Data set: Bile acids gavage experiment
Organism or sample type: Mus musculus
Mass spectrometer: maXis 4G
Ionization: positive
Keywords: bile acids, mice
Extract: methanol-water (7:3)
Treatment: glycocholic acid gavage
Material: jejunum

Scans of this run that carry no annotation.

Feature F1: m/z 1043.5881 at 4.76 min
{306.1918 : 78; 307.1873 : 71; 462.2610 : 286; 463.2624 : 119; 464.2830 : 85; 480.2767 : 393; 481.2803 : 94; 482.2844 : 114; 498.1845 : 77; 498.2853 : 961; 499.2708 : 87; 499.2944 : 141; 500.2417 : 104; 500.2801 : 64; 501.2906 : 72; 505.2012 : 125; 516.2949 : 888; 517.2976 : 260; 523.3366 : 60; 533.3238 : 655; 534.3275 : 106; 535.3416 : 60; 537.3511 : 154; 538.2847 : 285; 539.2878 : 91; 560.2690 : 77; 1015.6052 : 88; 1016.5594 : 60; 1029.5490 : 77; 1031.5901 : 1000; 1032.6025 : 416; 1033.6023 : 327; 1034.5984 : 130; 1035.5995 : 67; 1037.5856 : 83; 1043.6013 : 61}

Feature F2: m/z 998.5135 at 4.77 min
{126.0285 : 20; 187.1070 : 13; 289.1770 : 34; 307.1900 : 23; 319.2402 : 12; 337.2497 : 101; 338.2542 : 44; 339.2547 : 16; 444.3084 : 22; 461.3070 : 15; 462.2017 : 21; 462.2653 : 1000; 463.2687 : 286; 464.2740 : 205; 465.2747 : 50; 478.2629 : 11; 480.2760 : 713; 481.2801 : 228; 482.2856 : 125; 483.2951 : 35; 486.2946 : 11; 496.2733 : 27; 496.3268 : 24; 497.2751 : 20; 497.3407 : 11; 498.2204 : 17; 498.2872 : 528; 499.2907 : 176; 500.2972 : 59; 501.2846 : 15; 516.2963 : 297; 517.3010 : 63; 518.3030 : 24; 520.2775 : 13; 534.3255 : 13; 538.2775 : 11}

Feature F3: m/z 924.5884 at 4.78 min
{207.0605 : 15; 337.2514 : 25; 387.1860 : 13; 443.3004 : 10; 462.2654 : 333; 463.2647 : 83; 464.2754 : 44; 465.2834 : 23; 466.2863 : 11; 480.2752 : 127; 481.2851 : 39; 482.3087 : 22; 496.2613 : 10; 496.3257 : 12; 498.2879 : 150; 499.2932 : 59; 500.2878 : 28; 516.2939 : 61; 698.3855 : 11; 921.8235 : 13; 922.0098 : 1000; 923.0101 : 201}

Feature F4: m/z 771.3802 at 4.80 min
{180.1030 : 807; 181.1064 : 89; 182.1066 : 14; 199.1525 : 13; 208.0616 : 14; 291.1701 : 18; 293.1867 : 27; 303.1690 : 1000; 304.1729 : 182; 305.1824 : 183; 306.1862 : 28; 319.2415 : 16; 337.2519 : 90; 338.2533 : 25; 356.1325 : 616; 357.1348 : 72; 358.1400 : 25; 462.2661 : 403; 463.2693 : 93; 464.2686 : 24; 468.2542 : 17; 470.2658 : 77; 471.2684 : 32; 479.2029 : 29; 480.2752 : 125; 481.2187 : 132; 481.2740 : 48; 482.2303 : 22; 498.2833 : 82; 499.2870 : 17; 516.2984 : 19; 538.2704 : 17; 593.3435 : 14; 644.2818 : 17; 646.2966 : 40; 647.2973 : 18}

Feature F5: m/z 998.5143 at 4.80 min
{126.0238 : 56; 147.0812 : 117; 173.1203 : 31; 213.1591 : 26; 228.1371 : 24; 307.1853 : 30; 308.1932 : 32; 319.2411 : 24; 337.2560 : 91; 442.2972 : 61; 445.2904 : 24; 462.2657 : 1000; 463.2678 : 326; 464.2816 : 407; 465.2823 : 144; 466.2852 : 38; 478.2664 : 28; 478.3149 : 44; 480.1884 : 30; 480.2771 : 826; 481.2831 : 290; 482.2878 : 247; 483.2942 : 59; 484.2691 : 27; 488.2550 : 52; 496.2764 : 39; 496.3184 : 55; 497.2748 : 36; 497.3283 : 32; 498.2879 : 576; 499.2903 : 192; 500.2952 : 48; 501.3190 : 36; 516.2949 : 191; 517.3005 : 106; 518.3068 : 28}

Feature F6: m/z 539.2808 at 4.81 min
{107.0905 : 49; 126.0248 : 47; 148.0057 : 1000; 149.0068 : 73; 150.0028 : 43; 277.1512 : 35; 287.2234 : 38; 295.2068 : 31; 306.1335 : 25; 319.2413 : 70; 325.2410 : 36; 337.2487 : 160; 338.2561 : 35; 339.2638 : 25; 355.2584 : 27; 359.2314 : 40; 360.2329 : 60; 377.2472 : 40; 394.2723 : 39; 395.2555 : 293; 396.2564 : 57; 411.2390 : 34; 412.3084 : 45; 413.2646 : 336; 414.2729 : 78; 462.2604 : 41; 465.2906 : 39; 484.2472 : 394; 485.2507 : 118; 486.2493 : 59; 502.2617 : 211; 503.2573 : 71; 520.2672 : 81; 521.2751 : 44; 537.3098 : 37; 539.2807 : 27}

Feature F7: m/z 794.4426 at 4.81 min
{183.1558 : 96; 213.1629 : 80; 215.1422 : 81; 223.1469 : 76; 227.1397 : 91; 249.1200 : 86; 261.1475 : 86; 263.1356 : 585; 272.1615 : 138; 315.1634 : 85; 319.2368 : 162; 337.2445 : 325; 338.2334 : 76; 363.1856 : 72; 367.2417 : 78; 401.2132 : 104; 419.2256 : 238; 462.2627 : 1000; 463.2677 : 372; 464.2899 : 249; 480.2766 : 191; 481.2795 : 258; 498.2918 : 166; 499.2787 : 195; 505.3218 : 92; 516.2917 : 124; 520.2604 : 201; 532.3086 : 145; 536.2098 : 79; 536.2399 : 89; 538.2750 : 574; 539.2897 : 161; 540.2903 : 115; 551.2090 : 101; 554.2452 : 118; 560.2456 : 87}

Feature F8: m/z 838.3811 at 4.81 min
{116.0749 : 43; 117.0602 : 41; 200.1422 : 37; 213.1272 : 38; 278.9833 : 39; 279.0957 : 53; 279.1336 : 1000; 280.1359 : 168; 281.1490 : 35; 303.0829 : 35; 317.1150 : 42; 337.2393 : 34; 352.1349 : 44; 408.2077 : 36; 412.2516 : 46; 431.3066 : 53; 462.2620 : 151; 463.2514 : 39; 463.2832 : 86; 464.2774 : 83; 468.3420 : 37; 480.2726 : 160; 481.2771 : 39; 482.2880 : 41; 483.2882 : 49; 498.2788 : 138; 516.2997 : 74; 539.2769 : 44; 547.2183 : 35; 569.1676 : 35; 617.2811 : 48; 628.3071 : 52; 645.3264 : 74; 769.3318 : 34; 836.0337 : 36; 838.3687 : 44}

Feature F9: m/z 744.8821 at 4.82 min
{84.0505 : 49; 86.1039 : 49; 130.0518 : 210; 147.0786 : 1000; 148.0819 : 84; 162.0799 : 51; 171.1138 : 67; 185.1664 : 176; 201.1223 : 108; 213.1622 : 80; 215.1785 : 51; 229.0987 : 78; 229.1615 : 80; 230.1574 : 52; 243.1305 : 61; 260.1592 : 688; 261.1574 : 139; 279.1325 : 64; 279.2295 : 111; 297.2417 : 74; 333.2598 : 130; 342.1830 : 151; 381.2059 : 61; 412.2149 : 59; 424.2372 : 49; 462.2622 : 152; 464.2901 : 60; 465.2878 : 48; 480.2797 : 70; 482.2537 : 60; 482.2802 : 57; 488.2528 : 739; 489.2585 : 176; 498.2902 : 57; 554.2377 : 56; 595.3149 : 49}

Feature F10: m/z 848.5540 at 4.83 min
{110.0742 : 28; 116.0720 : 26; 183.1195 : 40; 208.0661 : 30; 214.1274 : 26; 229.1498 : 26; 230.1558 : 23; 246.1448 : 33; 261.2200 : 32; 279.1322 : 59; 279.2338 : 34; 297.2410 : 30; 319.2434 : 34; 320.2446 : 27; 333.2617 : 24; 337.2529 : 140; 338.2541 : 93; 407.2723 : 30; 460.2971 : 24; 462.1947 : 36; 462.2656 : 1000; 463.2688 : 335; 464.2676 : 76; 465.2814 : 31; 480.2758 : 526; 481.2807 : 109; 482.2847 : 76; 498.2856 : 401; 498.3421 : 27; 516.2968 : 144; 517.3087 : 26; 520.2640 : 39; 568.2382 : 24; 752.2871 : 24; 807.9979 : 133; 809.0032 : 35}

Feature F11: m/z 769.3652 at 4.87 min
{166.0858 : 22; 180.1033 : 528; 181.1068 : 51; 291.1690 : 59; 292.1731 : 15; 301.1556 : 15; 303.1688 : 1000; 304.1724 : 164; 305.1819 : 35; 337.2501 : 27; 343.1657 : 28; 344.1722 : 20; 356.1330 : 107; 357.1341 : 16; 462.2640 : 89; 463.2675 : 19; 464.2874 : 13; 468.2479 : 106; 469.2507 : 33; 470.2652 : 25; 479.2012 : 137; 480.2054 : 34; 480.2754 : 25; 481.2172 : 13; 498.2857 : 14; 519.1973 : 17; 593.3310 : 12; 644.2769 : 52; 645.2785 : 22; 646.3024 : 16}

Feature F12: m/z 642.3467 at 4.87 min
{85.0377 : 55; 143.1175 : 60; 144.1060 : 83; 180.1014 : 293; 184.0748 : 49; 187.1049 : 49; 187.1449 : 55; 200.1616 : 48; 214.1324 : 52; 227.1444 : 89; 227.1849 : 50; 229.1533 : 83; 245.1225 : 57; 251.1695 : 58; 259.1630 : 49; 277.2113 : 53; 293.1921 : 60; 303.1693 : 212; 305.2055 : 287; 306.2175 : 48; 319.2434 : 66; 323.2241 : 48; 337.2525 : 129; 356.1280 : 69; 374.1980 : 60; 407.2419 : 89; 408.2500 : 57; 462.2617 : 93; 466.3134 : 1000; 467.3196 : 304; 468.2491 : 49; 471.2719 : 60; 479.2001 : 67; 480.2323 : 52; 554.2590 : 76; 642.3444 : 292}

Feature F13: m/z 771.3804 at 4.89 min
{124.0809 : 20; 126.0253 : 22; 166.0898 : 31; 180.1031 : 817; 181.1070 : 78; 182.1115 : 15; 291.1677 : 83; 292.1753 : 16; 303.1692 : 1000; 304.1725 : 183; 305.1845 : 67; 306.1918 : 14; 337.2547 : 35; 343.1619 : 23; 344.1748 : 14; 354.1201 : 13; 356.1310 : 145; 357.1362 : 26; 462.2654 : 127; 463.2683 : 45; 464.2738 : 14; 468.2472 : 62; 469.2498 : 20; 470.2661 : 46; 471.2655 : 16; 479.1995 : 161; 480.2048 : 60; 480.2745 : 49; 481.2166 : 24; 481.2751 : 15; 498.2891 : 26; 593.3330 : 18; 644.2892 : 18; 645.2922 : 16; 646.2897 : 24; 769.3664 : 14}

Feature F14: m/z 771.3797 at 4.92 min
{124.0793 : 51; 147.0816 : 37; 166.0896 : 60; 173.1268 : 27; 180.1029 : 889; 181.1098 : 102; 230.1566 : 27; 291.1669 : 61; 303.1693 : 1000; 304.1729 : 136; 305.1816 : 139; 306.1782 : 30; 337.2530 : 100; 343.1640 : 29; 354.1205 : 37; 356.1344 : 292; 357.1348 : 55; 412.2923 : 38; 430.2904 : 44; 462.2667 : 207; 463.2702 : 37; 464.2787 : 27; 468.2444 : 64; 470.2593 : 73; 479.1964 : 256; 480.2046 : 119; 480.2732 : 94; 481.2181 : 28; 481.2798 : 72; 488.2973 : 45; 498.2878 : 47; 520.2827 : 31; 593.3348 : 37; 644.2772 : 75; 646.2909 : 48; 769.3473 : 31}

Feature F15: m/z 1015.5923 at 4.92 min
{337.2561 : 50; 338.2520 : 92; 412.2819 : 356; 413.2880 : 91; 430.2912 : 355; 431.2953 : 59; 448.3035 : 291; 449.3069 : 87; 450.3037 : 47; 462.2641 : 1000; 463.2722 : 290; 464.2763 : 302; 465.2618 : 62; 466.3135 : 459; 467.3105 : 124; 468.3088 : 60; 478.2545 : 47; 480.2741 : 918; 481.2736 : 242; 482.2854 : 136; 483.2981 : 82; 488.2914 : 72; 496.2659 : 61; 498.2875 : 755; 499.2866 : 203; 500.2887 : 114; 516.2978 : 535; 517.3019 : 140; 519.2952 : 52; 520.2697 : 47; 538.2827 : 202; 539.2728 : 78; 548.2758 : 45; 554.2381 : 46; 981.5981 : 75; 1003.5967 : 43}

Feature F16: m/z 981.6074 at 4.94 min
{337.2515 : 137; 338.2545 : 23; 355.2573 : 20; 412.2829 : 704; 413.2858 : 200; 414.2873 : 50; 430.2940 : 913; 431.2963 : 254; 432.2990 : 39; 448.2201 : 13; 448.3030 : 579; 449.3077 : 143; 450.3072 : 26; 462.2649 : 538; 463.2669 : 159; 464.2736 : 43; 466.3148 : 1000; 467.3198 : 292; 468.3231 : 55; 469.3196 : 11; 480.2757 : 419; 481.2786 : 112; 482.2869 : 37; 483.2797 : 13; 488.2972 : 26; 489.3069 : 11; 496.2777 : 13; 498.2880 : 345; 499.2892 : 92; 500.2818 : 42; 516.2966 : 197; 517.2980 : 53; 518.2941 : 20; 519.2186 : 11; 520.2597 : 12; 981.6033 : 99}

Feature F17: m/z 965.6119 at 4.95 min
{320.2471 : 30; 337.2518 : 148; 338.2505 : 61; 357.2764 : 45; 412.2841 : 827; 413.2857 : 252; 414.2827 : 40; 430.2263 : 23; 430.2915 : 1000; 431.2960 : 248; 432.2980 : 50; 448.3043 : 439; 449.3099 : 138; 450.3051 : 57; 462.2643 : 85; 463.2727 : 23; 464.2816 : 80; 465.2797 : 34; 466.3141 : 797; 467.3175 : 210; 468.3191 : 47; 480.2740 : 181; 481.2823 : 39; 482.3045 : 37; 488.2974 : 105; 489.3024 : 57; 498.2853 : 137; 499.2185 : 21; 499.2849 : 73; 500.2852 : 52; 516.2967 : 27; 520.3035 : 35; 538.2724 : 90; 539.2803 : 23; 554.2512 : 23; 965.6049 : 35}

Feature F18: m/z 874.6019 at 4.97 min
{158.0812 : 10; 177.0574 : 12; 291.1324 : 11; 319.2379 : 27; 337.2504 : 178; 338.2542 : 36; 355.2616 : 17; 373.2750 : 15; 412.2829 : 1000; 413.2863 : 301; 414.2907 : 35; 430.2937 : 762; 431.2973 : 225; 432.2993 : 29; 448.3052 : 300; 449.3063 : 82; 450.3148 : 19; 462.2676 : 18; 466.1892 : 31; 466.3149 : 381; 467.3182 : 108; 468.3193 : 24}

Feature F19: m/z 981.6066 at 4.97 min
{319.2427 : 39; 337.2521 : 133; 338.2602 : 47; 355.2579 : 44; 357.2762 : 61; 373.2729 : 58; 412.2816 : 801; 413.2851 : 256; 430.2929 : 900; 431.2946 : 269; 432.2998 : 40; 448.3028 : 553; 449.3072 : 140; 450.3092 : 42; 462.2647 : 649; 463.2671 : 151; 464.2674 : 77; 466.1992 : 54; 466.3137 : 1000; 467.3170 : 264; 468.3162 : 70; 480.2750 : 470; 481.2748 : 156; 482.2777 : 47; 488.2963 : 49; 498.2865 : 497; 499.2931 : 75; 500.2855 : 60; 516.2945 : 114; 517.3025 : 37; 518.3117 : 24; 520.3015 : 30; 538.2813 : 28; 572.2064 : 25; 573.2155 : 26; 981.6158 : 87}

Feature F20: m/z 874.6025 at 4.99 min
{129.1069 : 20; 158.0866 : 27; 173.0946 : 17; 181.0544 : 15; 209.1341 : 15; 215.1856 : 20; 224.1314 : 21; 228.1416 : 22; 229.1595 : 19; 302.1676 : 14; 308.0981 : 15; 319.2413 : 36; 337.2523 : 149; 338.2532 : 53; 353.2552 : 15; 355.2635 : 19; 373.2722 : 27; 409.2264 : 16; 411.2791 : 15; 412.2830 : 1000; 413.2845 : 245; 414.2879 : 59; 429.2889 : 33; 430.2932 : 796; 431.2939 : 200; 432.3031 : 59; 448.3054 : 331; 449.3070 : 101; 450.3077 : 20; 462.2717 : 39; 466.1954 : 77; 466.3127 : 289; 467.3145 : 97; 468.3153 : 29; 497.2907 : 18; 532.2416 : 16}

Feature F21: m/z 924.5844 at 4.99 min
{126.0247 : 35; 269.1870 : 23; 319.2449 : 23; 337.2500 : 154; 338.2548 : 46; 347.2777 : 39; 355.2549 : 59; 365.2786 : 33; 366.2917 : 27; 373.2690 : 49; 383.2958 : 30; 402.3071 : 26; 405.2606 : 22; 412.2753 : 28; 430.2901 : 28; 460.2527 : 33; 462.2640 : 1000; 463.2613 : 416; 464.1994 : 22; 464.2646 : 196; 465.2585 : 46; 480.2763 : 695; 481.2729 : 225; 482.2765 : 135; 483.2598 : 26; 496.2727 : 26; 498.2867 : 494; 499.2871 : 146; 516.2965 : 181; 517.2965 : 90; 518.2888 : 29; 520.2586 : 42; 539.2947 : 29; 921.8613 : 30; 922.0103 : 915; 923.0132 : 257}

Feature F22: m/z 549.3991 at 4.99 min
{104.0578 : 80; 104.1101 : 109; 115.0860 : 70; 123.0880 : 80; 130.0881 : 81; 147.1216 : 71; 149.1412 : 113; 159.0805 : 99; 159.1230 : 96; 169.1324 : 88; 175.1197 : 122; 184.0740 : 245; 195.0930 : 68; 198.0916 : 66; 201.1345 : 92; 201.1655 : 73; 209.1383 : 103; 213.1551 : 74; 227.1804 : 83; 257.1151 : 75; 260.1956 : 89; 262.1404 : 66; 284.1934 : 79; 337.2465 : 173; 355.2582 : 68; 376.2111 : 73; 381.3110 : 123; 382.3160 : 112; 397.3058 : 98; 415.3235 : 79; 496.3198 : 70; 525.2642 : 76; 531.3839 : 157; 547.3755 : 283; 547.4023 : 205; 549.3971 : 1000}

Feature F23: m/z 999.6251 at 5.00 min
{229.1536 : 72; 263.1391 : 162; 337.2468 : 111; 373.2674 : 100; 412.2802 : 255; 413.2848 : 124; 430.2933 : 383; 431.3040 : 155; 448.3013 : 369; 449.3114 : 79; 451.2625 : 78; 462.2644 : 684; 463.2677 : 330; 464.2814 : 327; 465.2748 : 201; 466.3145 : 1000; 467.3168 : 463; 480.2730 : 547; 481.2712 : 447; 482.2881 : 184; 483.2771 : 75; 483.3398 : 156; 488.2916 : 152; 498.2867 : 680; 499.2848 : 142; 516.3022 : 485; 517.2911 : 188; 518.2902 : 119; 533.3245 : 73; 534.3120 : 133; 536.2728 : 81; 538.2800 : 253; 554.2438 : 87; 593.3542 : 113; 981.6097 : 87; 982.5987 : 103}

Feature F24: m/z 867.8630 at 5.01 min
{173.1283 : 1000; 174.1325 : 82; 177.0552 : 69; 183.1089 : 75; 185.1676 : 81; 201.1228 : 896; 202.1242 : 83; 204.1031 : 184; 213.1585 : 112; 227.1752 : 86; 279.1261 : 96; 332.1680 : 150; 333.1482 : 140; 341.2404 : 119; 351.1204 : 70; 355.2563 : 68; 385.2384 : 87; 387.2497 : 72; 399.1934 : 78; 412.2822 : 149; 462.2658 : 150; 463.2437 : 78; 464.2778 : 135; 476.2360 : 68; 480.2755 : 81; 489.2860 : 77; 516.2822 : 194; 517.2847 : 68; 562.2164 : 98; 567.1826 : 192; 680.2638 : 112; 682.2667 : 79; 711.3121 : 72; 827.3444 : 102; 832.3845 : 71; 867.8608 : 239}

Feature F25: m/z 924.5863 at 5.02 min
{136.0803 : 29; 208.0690 : 26; 295.2187 : 23; 337.2512 : 97; 341.2406 : 32; 355.2615 : 34; 359.2574 : 52; 373.2693 : 34; 383.2905 : 36; 395.2917 : 80; 462.2647 : 700; 463.2505 : 541; 464.2668 : 109; 465.2608 : 45; 475.1709 : 27; 478.2607 : 30; 480.2767 : 592; 481.2647 : 463; 482.2642 : 147; 483.2631 : 37; 483.2915 : 37; 496.2743 : 29; 498.2888 : 505; 499.2887 : 244; 500.2853 : 57; 514.2820 : 30; 515.2825 : 26; 516.2984 : 400; 517.2842 : 139; 518.2892 : 54; 520.2779 : 41; 533.3214 : 65; 534.3130 : 54; 538.2855 : 38; 922.0082 : 1000; 923.0109 : 196}

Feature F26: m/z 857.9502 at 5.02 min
{129.1070 : 139; 133.0658 : 100; 187.1095 : 164; 201.1163 : 84; 204.0930 : 81; 244.1310 : 110; 261.1580 : 106; 333.1346 : 113; 359.2603 : 103; 385.2537 : 97; 395.2869 : 611; 396.3011 : 235; 412.2808 : 146; 413.3037 : 239; 414.2997 : 168; 429.2983 : 112; 430.2904 : 242; 431.3004 : 110; 432.3078 : 140; 440.2774 : 72; 446.3232 : 96; 448.3036 : 151; 449.3255 : 90; 450.3226 : 147; 462.2775 : 137; 464.2778 : 97; 466.2690 : 123; 466.3166 : 1000; 467.3149 : 287; 480.2714 : 70; 486.2621 : 71; 488.2847 : 68; 503.2902 : 104; 591.8885 : 70; 685.7415 : 102; 816.4047 : 81}

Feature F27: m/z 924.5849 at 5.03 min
{337.2494 : 114; 338.2569 : 22; 355.2600 : 35; 373.2728 : 35; 374.2774 : 19; 383.2973 : 12; 385.3125 : 13; 403.3218 : 18; 460.2889 : 47; 461.2884 : 13; 462.2654 : 1000; 463.2559 : 589; 464.2720 : 236; 465.2777 : 74; 466.2584 : 13; 478.2635 : 23; 478.2950 : 45; 480.2750 : 752; 481.2649 : 430; 482.2838 : 205; 483.2800 : 59; 496.2792 : 28; 498.2867 : 599; 499.2866 : 220; 500.2941 : 97; 501.3000 : 21; 514.3187 : 34; 515.3210 : 18; 516.2978 : 383; 517.2955 : 123; 518.2954 : 58; 519.2604 : 12; 520.2712 : 22; 921.9129 : 20; 922.0081 : 332; 923.0135 : 101}

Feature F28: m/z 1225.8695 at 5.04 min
{337.2505 : 11; 355.2611 : 194; 356.2651 : 44; 373.2717 : 1000; 374.2751 : 262; 375.2794 : 40; 391.2820 : 328; 392.2852 : 86; 393.2902 : 10; 412.3070 : 12; 799.5760 : 12; 817.5794 : 200; 818.5833 : 101; 819.5847 : 26}

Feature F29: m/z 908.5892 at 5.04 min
{208.0648 : 11; 337.2501 : 39; 339.2652 : 14; 355.2632 : 18; 373.2733 : 27; 395.2903 : 11; 426.2955 : 20; 444.3089 : 20; 445.3112 : 15; 462.2657 : 259; 463.2683 : 73; 463.3169 : 10; 464.2808 : 1000; 465.2836 : 310; 466.2846 : 81; 467.2891 : 13; 480.2769 : 221; 480.3289 : 48; 481.2814 : 66; 481.3332 : 22; 482.2897 : 267; 483.2945 : 68; 484.2931 : 21; 498.2858 : 107; 499.2866 : 55; 500.2980 : 65; 501.2976 : 15; 502.3107 : 43; 503.3163 : 11}

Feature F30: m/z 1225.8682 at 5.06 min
{335.2335 : 20; 353.2464 : 115; 354.2521 : 46; 355.2613 : 210; 356.2654 : 58; 359.2511 : 11; 371.2537 : 51; 372.2574 : 24; 373.2715 : 1000; 374.2752 : 273; 375.2781 : 41; 389.2661 : 232; 390.2717 : 67; 391.2816 : 219; 392.2867 : 51; 393.2865 : 12; 407.2776 : 32; 408.2857 : 11; 412.3032 : 56; 413.3050 : 20; 424.3009 : 18; 464.2831 : 11; 482.2893 : 17; 779.5411 : 14; 797.5483 : 25; 798.5613 : 19; 801.5511 : 37; 802.5581 : 18; 813.5535 : 101; 814.5532 : 71; 815.5630 : 167; 816.5690 : 81; 817.5778 : 131; 818.5811 : 72; 819.5784 : 23}

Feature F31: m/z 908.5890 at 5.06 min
{339.2656 : 12; 373.2711 : 17; 462.2656 : 68; 463.2666 : 26; 464.2805 : 1000; 465.2841 : 304; 466.2831 : 73; 467.2825 : 17; 480.2745 : 55; 481.2801 : 22; 482.2905 : 239; 483.2936 : 83; 484.2931 : 24; 498.2847 : 35; 499.2906 : 14; 500.3011 : 57; 501.3058 : 19}

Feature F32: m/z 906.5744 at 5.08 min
{339.2689 : 14; 373.2724 : 10; 462.2643 : 48; 463.2675 : 13; 464.2811 : 1000; 465.2843 : 285; 466.2833 : 76; 480.2763 : 49; 480.3286 : 16; 481.2810 : 16; 482.2906 : 268; 483.2940 : 68; 484.2940 : 18; 498.2882 : 31; 500.3025 : 67; 501.3042 : 17}

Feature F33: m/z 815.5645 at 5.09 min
{159.1173 : 24; 193.1233 : 20; 195.1403 : 15; 227.1409 : 17; 245.1530 : 96; 246.1584 : 15; 271.1686 : 125; 285.1808 : 19; 297.1867 : 18; 307.2417 : 18; 317.2279 : 35; 319.2418 : 17; 335.2344 : 198; 336.2375 : 68; 337.2490 : 87; 338.2517 : 14; 341.2497 : 19; 353.2454 : 1000; 354.2482 : 276; 355.2608 : 763; 356.2638 : 166; 357.2712 : 30; 359.2625 : 27; 371.2551 : 479; 372.2595 : 149; 373.2710 : 881; 374.2745 : 211; 375.2809 : 20; 389.2649 : 667; 390.2683 : 184; 391.2794 : 93; 392.2891 : 15; 407.2762 : 196; 408.2808 : 72; 464.2841 : 19; 465.2851 : 14}

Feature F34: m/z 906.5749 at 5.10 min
{339.2686 : 16; 462.2659 : 32; 462.3239 : 10; 463.2709 : 11; 464.2816 : 1000; 465.2846 : 260; 466.2813 : 62; 480.2780 : 88; 481.2808 : 21; 482.2919 : 233; 483.2948 : 68; 484.2922 : 14; 498.2867 : 49; 499.2900 : 16; 500.3025 : 87; 501.3094 : 25}

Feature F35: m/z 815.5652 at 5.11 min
{147.1215 : 63; 189.1666 : 48; 193.1259 : 57; 197.1304 : 41; 203.1057 : 41; 221.1525 : 44; 227.1781 : 72; 241.1909 : 46; 245.1546 : 79; 246.1566 : 46; 271.1662 : 247; 272.1726 : 87; 285.1838 : 58; 311.1977 : 52; 317.2245 : 63; 319.2367 : 73; 335.2349 : 365; 336.2316 : 77; 337.2540 : 110; 341.2451 : 62; 353.2467 : 1000; 354.2495 : 224; 355.2613 : 918; 356.2599 : 220; 359.2678 : 52; 371.2146 : 48; 371.2574 : 460; 372.2576 : 266; 373.2727 : 980; 374.2736 : 273; 379.2987 : 43; 389.2672 : 619; 390.2747 : 151; 391.2849 : 220; 407.2769 : 172; 464.2809 : 98}

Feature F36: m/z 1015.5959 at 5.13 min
{337.2485 : 74; 338.2516 : 22; 339.2576 : 24; 379.2899 : 31; 462.2649 : 650; 463.2179 : 20; 463.2666 : 231; 464.2805 : 1000; 465.2842 : 161; 466.2822 : 85; 478.2467 : 23; 480.2755 : 589; 481.2811 : 229; 482.2894 : 411; 483.2914 : 167; 484.2880 : 77; 498.2001 : 22; 498.2867 : 708; 499.2887 : 251; 500.3013 : 399; 501.3020 : 69; 502.3065 : 34; 514.2776 : 26; 515.3088 : 29; 516.2968 : 322; 517.3029 : 67; 518.2964 : 58; 520.2691 : 93; 522.2873 : 78; 523.2704 : 23; 538.2589 : 21; 998.5858 : 27; 999.6002 : 59; 1000.5425 : 22; 1000.5931 : 25; 1015.6053 : 71}

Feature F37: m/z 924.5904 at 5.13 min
{126.0258 : 21; 319.2380 : 35; 337.2504 : 128; 338.2487 : 26; 355.2634 : 28; 373.2653 : 36; 379.2955 : 22; 401.3014 : 16; 431.2853 : 30; 462.2086 : 38; 462.2650 : 1000; 463.2681 : 341; 464.2801 : 768; 465.2843 : 223; 466.2904 : 45; 467.2856 : 22; 478.2558 : 21; 480.2747 : 637; 481.2776 : 241; 482.2907 : 400; 483.2904 : 101; 484.2870 : 39; 498.2858 : 570; 499.2911 : 190; 500.3002 : 339; 501.3065 : 75; 502.3043 : 28; 504.2754 : 16; 516.2950 : 253; 517.3225 : 129; 518.3228 : 28; 520.2637 : 26; 522.2833 : 43; 523.2917 : 19; 922.0085 : 752; 923.0174 : 214}

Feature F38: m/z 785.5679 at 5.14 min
{83.0919 : 27; 116.0756 : 31; 159.0948 : 29; 159.1229 : 47; 177.1104 : 34; 179.1472 : 34; 181.1222 : 27; 195.1431 : 28; 217.1236 : 34; 229.1544 : 29; 237.1301 : 30; 263.1354 : 32; 273.1854 : 30; 277.2125 : 105; 278.2159 : 28; 296.2234 : 31; 325.0690 : 30; 344.2608 : 30; 355.2575 : 98; 359.1841 : 111; 360.2070 : 43; 361.1895 : 59; 361.2848 : 607; 362.2880 : 143; 365.3115 : 73; 373.2762 : 72; 377.2123 : 96; 379.1413 : 29; 379.2919 : 1000; 380.2980 : 179; 381.2550 : 34; 381.2966 : 30; 382.1949 : 33; 430.2549 : 30; 464.2764 : 61; 579.3021 : 35}

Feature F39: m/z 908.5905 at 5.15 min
{339.2666 : 19; 462.2665 : 10; 464.2807 : 1000; 465.2842 : 292; 466.2833 : 77; 467.2822 : 13; 480.2755 : 19; 482.2913 : 260; 483.2946 : 76; 484.2931 : 21; 498.2857 : 13; 500.3021 : 260; 501.3055 : 71; 502.3023 : 20}

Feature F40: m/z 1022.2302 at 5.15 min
{355.2628 : 100; 356.2658 : 25; 373.2719 : 521; 374.2754 : 141; 375.2770 : 21; 389.2655 : 11; 391.2820 : 1000; 392.2865 : 247; 393.2881 : 39; 407.2803 : 12; 464.2804 : 10; 500.3045 : 16; 501.3037 : 11; 522.2867 : 20; 799.5737 : 15; 817.5810 : 411; 818.5861 : 231; 819.5867 : 63; 820.5913 : 15}
